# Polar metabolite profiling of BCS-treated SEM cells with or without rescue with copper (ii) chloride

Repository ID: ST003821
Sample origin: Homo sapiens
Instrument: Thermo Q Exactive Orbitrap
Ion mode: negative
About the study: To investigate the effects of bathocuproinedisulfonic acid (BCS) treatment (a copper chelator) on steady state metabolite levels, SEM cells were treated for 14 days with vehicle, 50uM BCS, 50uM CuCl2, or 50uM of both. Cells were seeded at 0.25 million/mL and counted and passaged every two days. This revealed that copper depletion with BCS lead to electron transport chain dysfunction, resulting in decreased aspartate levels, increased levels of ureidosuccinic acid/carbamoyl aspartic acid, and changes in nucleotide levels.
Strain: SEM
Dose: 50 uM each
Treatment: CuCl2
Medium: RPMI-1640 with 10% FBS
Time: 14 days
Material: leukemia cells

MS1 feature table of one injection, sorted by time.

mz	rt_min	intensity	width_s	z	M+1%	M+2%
155.035	12.57	1.1e5	11	-	-	-
250.145	12.57	1.1e5	13	-	-	-
381.049	12.59	2.2e5	12	-	-	-
337.041	12.59	2.2e5	11	-	-	-
408.981	12.59	1.5e5	17	-	-	-
304.079	12.62	3.3e5	8	1	11	-
245.030	12.65	7.7e5	9	1	9	-
127.004	12.65	3.8e5	72	-	-	-
385.042	12.65	1.8e5	15	-	-	-
289.020	12.67	2.6e5	14	1	14	-
275.041	12.72	3.8e5	11	1	9	-
201.004	12.72	2.6e5	14	-	-	-
327.036	12.77	2.1e5	20	-	-	-
422.088	12.77	1.1e5	10	-	-	-
117.019	12.77	7.5e5	14	-	-	-
295.885	12.77	2.9e5	23	1	12	-
209.009	12.77	2.8e5	15	-	-	-
161.009	12.77	2.5e5	14	-	-	-
255.015	12.77	2.5e5	12	1	14	-
305.052	12.77	2.5e5	16	1	16	-
283.046	12.77	2.1e5	12	1	14	-
343.031	12.77	2.0e5	17	1	15	-
545.065	12.77	1.3e5	13	-	-	-
307.031	12.77	1.2e5	33	-	-	-
201.041	12.80	1.1e5	17	-	-	-
183.012	12.80	1.1e5	224	-	-	-
313.057	12.82	3.2e5	23	-	-	-
357.047	12.82	8.2e5	21	1	17	-
219.015	12.82	2.8e5	12	-	-	-
169.014	12.85	1.6e5	29	-	-	-
116.983	12.90	1.7e6	21	1	3	-
363.057	12.90	1.2e5	35	-	-	-
250.966	12.93	4.7e5	14	-	-	-
216.015	12.93	1.7e5	17	-	-	-
251.974	12.95	3.3e5	19	-	-	-
297.883	12.95	2.2e5	24	-	-	-
208.992	12.95	1.7e5	17	-	-	-
236.020	12.95	1.3e5	12	-	-	-
267.992	12.95	1.1e5	21	-	-	-
233.030	12.97	3.9e5	14	-	-	-
189.004	12.98	9.6e5	12	1	7	-
197.009	12.98	3.6e5	17	-	-	-
381.032	13.03	8.6e5	12	1	14	-
353.036	13.03	3.4e5	13	1	12	-
375.057	13.05	3.5e5	25	1	14	-
237.871	13.05	2.5e5	22	-	-	-
238.870	13.05	2.4e5	25	-	-	-
145.014	13.05	1.9e5	20	-	-	-
271.010	13.08	4.2e5	11	-	-	-
198.004	13.08	2.7e5	84	1	21	-
345.047	13.08	2.1e5	19	-	-	-
162.894	13.08	1.1e5	26	-	-	-
309.047	13.10	2.5e5	14	-	-	-
239.871	13.10	1.3e5	28	-	-	-
545.950	13.12	1.5e5	15	1	13	-
273.025	13.13	4.5e5	15	1	13	-
271.473	13.13	3.7e5	14	2	29	-
240.871	13.13	3.4e5	30	-	-	-
234.872	13.13	2.0e5	29	-	-	-
565.936	13.13	1.6e5	16	1	27	17
242.873	13.13	1.3e5	23	-	-	-
236.871	13.13	1.3e5	23	-	-	-
442.018	13.13	1.0e5	23	-	-	-
521.983	13.15	1.5e6	15	1	13	4
543.952	13.16	9.7e5	16	1	24	-
579.029	13.16	3.4e5	10	1	20	5
243.015	13.16	1.4e5	26	-	-	-
331.031	13.16	1.1e5	57	-	-	-
273.008	13.18	1.7e5	12	-	-	-
229.959	13.18	1.5e5	23	-	-	-
405.068	13.18	1.3e5	23	1	23	-
231.015	13.21	8.9e5	12	1	11	-
159.030	13.21	7.4e5	14	1	9	-
261.025	13.23	5.6e5	11	1	12	-
189.041	13.23	2.6e5	12	-	-	-
313.998	13.26	4.6e5	11	1	16	-
245.030	13.26	2.8e5	15	-	-	-
143.976	13.26	1.1e5	11	-	-	-
187.966	13.28	1.9e5	14	-	-	-
303.015	13.28	1.6e5	11	-	-	-
135.971	13.28	1.4e5	156	-	-	-
203.020	13.31	1.4e5	12	-	-	-
151.004	13.31	1.4e5	15	-	-	-
396.971	13.31	1.2e5	14	-	-	-
125.024	13.33	1.8e5	15	-	-	-
227.020	13.33	1.6e5	20	-	-	-
255.015	13.35	5.6e5	11	1	10	-
215.997	13.38	3.3e5	17	-	-	-
211.025	13.38	1.4e5	14	-	-	-
277.020	13.38	1.0e5	20	-	-	-
257.030	13.41	2.4e5	14	1	16	-
287.041	13.41	1.3e5	38	-	-	-
276.932	13.44	1.6e5	300	-	-	-
215.020	13.44	1.6e5	14	-	-	-
228.932	13.48	1.0e5	38	-	-	-
213.004	13.49	2.3e5	12	-	-	-
235.954	13.49	1.1e5	9	-	-	-
225.004	13.54	1.2e5	22	-	-	-
140.983	13.59	6.9e5	12	1	6	-
193.014	13.67	2.3e5	12	-	-	-
298.914	13.71	1.6e5	88	-	-	-
320.896	13.72	1.1e5	75	1	14	-
166.054	13.82	6.5e5	18	-	-	-
271.010	13.84	1.1e5	18	-	-	-
209.009	13.87	1.3e5	12	-	-	-
110.025	13.89	5.2e5	8	-	-	-
502.013	13.89	3.8e5	9	1	19	8
172.062	13.89	2.1e5	12	-	-	-
196.062	13.89	1.8e5	11	-	-	-
227.020	13.89	1.4e5	9	-	-	-
243.015	13.89	1.1e5	15	-	-	-
641.135	13.91	1.1e5	8	1	29	-
342.045	13.92	1.7e6	12	1	13	-
159.528	13.92	5.6e5	11	2	14	-
216.051	13.92	5.0e5	12	1	11	-
663.116	13.92	4.2e5	9	1	27	-
424.036	13.92	3.7e5	9	1	27	-
284.041	13.92	2.4e5	9	1	13	-
358.019	13.92	1.9e5	12	1	23	-
386.009	13.92	1.7e5	12	-	-	-
146.046	13.92	1.5e5	15	-	-	-
423.039	13.92	1.2e5	8	-	-	-
685.100	13.94	2.1e5	9	-	-	-
419.988	13.94	1.5e5	9	1	23	-
364.027	13.94	4.2e5	12	1	11	-
157.014	13.94	2.4e5	12	-	-	-
272.883	14.02	8.6e5	67	-	-	-
273.883	14.02	2.0e5	60	-	-	-
153.113	14.05	3.1e5	21	-	-	-
259.010	14.12	2.3e5	13	-	-	-
350.861	14.30	1.6e5	67	-	-	-
236.105	14.35	1.5e5	349	-	-	-
196.903	14.35	1.2e5	71	-	-	-
117.929	14.38	1.6e5	58	-	-	-
195.906	14.43	4.7e5	71	1	10	-
192.912	14.43	1.5e5	62	-	-	-
116.929	14.45	1.4e6	62	-	-	-
76.970	14.45	4.6e5	369	-	-	-
221.155	14.45	1.1e5	283	-	-	-
235.079	14.48	1.8e5	23	-	-	-
131.083	14.50	1.0e6	21	1	5	-
195.086	14.50	5.2e5	24	-	-	-
163.074	14.50	3.7e5	59	-	-	-
178.060	14.50	2.4e5	23	-	-	-
369.199	14.50	2.2e5	14	-	-	-
154.062	14.50	1.4e5	53	-	-	-
205.095	14.53	2.5e5	26	-	-	-
379.207	14.53	1.8e5	14	1	6	-
156.078	14.53	1.2e5	20	-	-	-
182.109	14.53	1.0e5	23	-	-	-
138.093	14.55	4.0e5	21	-	-	-
128.035	14.63	6.6e5	76	-	-	-
233.971	14.63	2.4e5	18	-	-	-
196.976	14.65	2.0e5	12	-	-	-
293.176	14.78	1.1e6	388	-	-	-
209.009	14.81	1.5e5	18	-	-	-
320.896	15.01	1.2e5	106	-	-	-
252.999	15.06	1.0e5	42	-	-	-
258.921	15.09	2.9e5	323	-	-	-
174.955	15.11	2.1e5	253	-	-	-
166.054	15.16	6.6e5	59	-	-	-
381.970	15.19	3.2e5	26	-	-	-
313.931	15.21	1.3e5	32	-	-	-
381.988	15.21	1.5e5	12	-	-	-
173.958	15.24	3.3e5	250	-	-	-
213.982	15.42	2.5e5	20	-	-	-
378.988	15.47	4.6e5	16	1	17	-
294.179	15.57	2.0e5	381	-	-	-
166.054	15.75	6.5e5	23	-	-	-
138.002	15.75	1.1e5	18	-	-	-
245.954	15.77	2.0e5	16	1	4	12
444.948	15.83	6.1e5	17	-	-	-
292.892	15.83	2.2e5	100	-	-	-
351.003	15.85	2.1e5	18	1	16	-
166.054	15.93	6.3e5	14	-	-	-
154.948	16.06	1.0e6	251	-	-	-
121.029	16.06	9.5e5	86	-	-	-
166.054	16.08	6.7e5	17	-	-	-
310.902	16.11	2.0e5	101	-	-	-
214.984	16.11	1.5e5	14	-	-	-
128.035	16.18	6.1e5	49	1	6	-
467.141	16.20	1.5e5	93	-	-	-
194.940	16.21	1.2e5	186	-	-	-
231.975	16.23	5.8e5	17	1	9	14
336.899	16.23	2.0e5	113	-	-	-
408.900	16.31	1.2e5	79	-	-	-
484.880	16.39	2.1e5	68	-	-	-
155.947	16.39	1.1e5	244	-	-	-
444.948	16.41	1.1e5	14	-	-	-
283.962	16.44	1.1e5	40	2	28	-
406.903	16.46	8.4e5	91	-	-	-
170.997	16.49	1.7e5	126	-	-	-
407.902	16.51	1.6e5	90	-	-	-
261.966	16.54	1.1e6	15	-	-	-
232.925	16.54	6.3e5	224	-	-	-
240.999	16.54	1.0e5	8	-	-	-
208.935	16.57	1.4e5	115	-	-	-
128.035	16.62	5.5e5	18	-	-	-
166.054	16.69	6.1e5	6	-	-	-
313.931	16.80	1.3e5	57	-	-	-
